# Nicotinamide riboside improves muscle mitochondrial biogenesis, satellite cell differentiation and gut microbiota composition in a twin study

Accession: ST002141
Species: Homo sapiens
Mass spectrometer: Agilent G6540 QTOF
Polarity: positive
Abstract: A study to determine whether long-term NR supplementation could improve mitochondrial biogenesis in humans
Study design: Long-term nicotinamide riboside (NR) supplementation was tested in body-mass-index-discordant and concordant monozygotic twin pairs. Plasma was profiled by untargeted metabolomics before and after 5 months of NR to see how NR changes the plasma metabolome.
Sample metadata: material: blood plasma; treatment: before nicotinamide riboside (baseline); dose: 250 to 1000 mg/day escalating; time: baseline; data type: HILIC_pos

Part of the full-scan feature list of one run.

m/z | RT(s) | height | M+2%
226.083 | 111 | 3.1e3 | -
312.132 | 111 | 6.6e3 | -
146.980 | 111 | 4.0e3 | -
478.293 | 112 | 6.1e3 | -
338.342 | 112 | 5.0e3 | -
312.130 | 112 | 4.3e3 | -
243.134 | 113 | 6.1e3 | -
271.093 | 114 | 1.6e4 | 3
540.366 | 114 | 4.9e3 | -
454.293 | 115 | 3.2e3 | 11
199.083 | 115 | 2.9e3 | -
240.102 | 115 | 8.6e3 | -
192.106 | 117 | 3.5e3 | -
548.275 | 118 | 1.0e4 | 14
526.293 | 118 | 4.8e4 | 13
1051.577 | 118 | 3.2e3 | -
1027.578 | 120 | 4.7e3 | 30
524.275 | 120 | 8.8e3 | -
243.134 | 120 | 4.1e3 | -
130.159 | 120 | 3.2e3 | -
502.293 | 121 | 4.7e4 | -
352.166 | 121 | 4.4e3 | -
1003.578 | 121 | 3.6e3 | -
376.097 | 122 | 4.3e4 | 7
512.335 | 122 | 3.0e4 | 5
504.306 | 123 | 9.2e3 | 11
482.324 | 123 | 1.6e4 | 5
265.119 | 125 | 1.7e5 | 2
287.101 | 125 | 6.5e4 | 2
309.156 | 125 | 2.2e4 | -
480.309 | 125 | 1.8e4 | -
551.212 | 125 | 1.5e4 | 6
303.075 | 125 | 1.0e4 | -
130.050 | 126 | 7.5e3 | -
500.276 | 129 | 1.0e4 | -
478.293 | 129 | 4.0e4 | -
298.115 | 129 | 3.0e3 | -
454.293 | 132 | 2.0e4 | 5
476.275 | 133 | 7.3e3 | -
130.061 | 134 | 6.7e3 | -
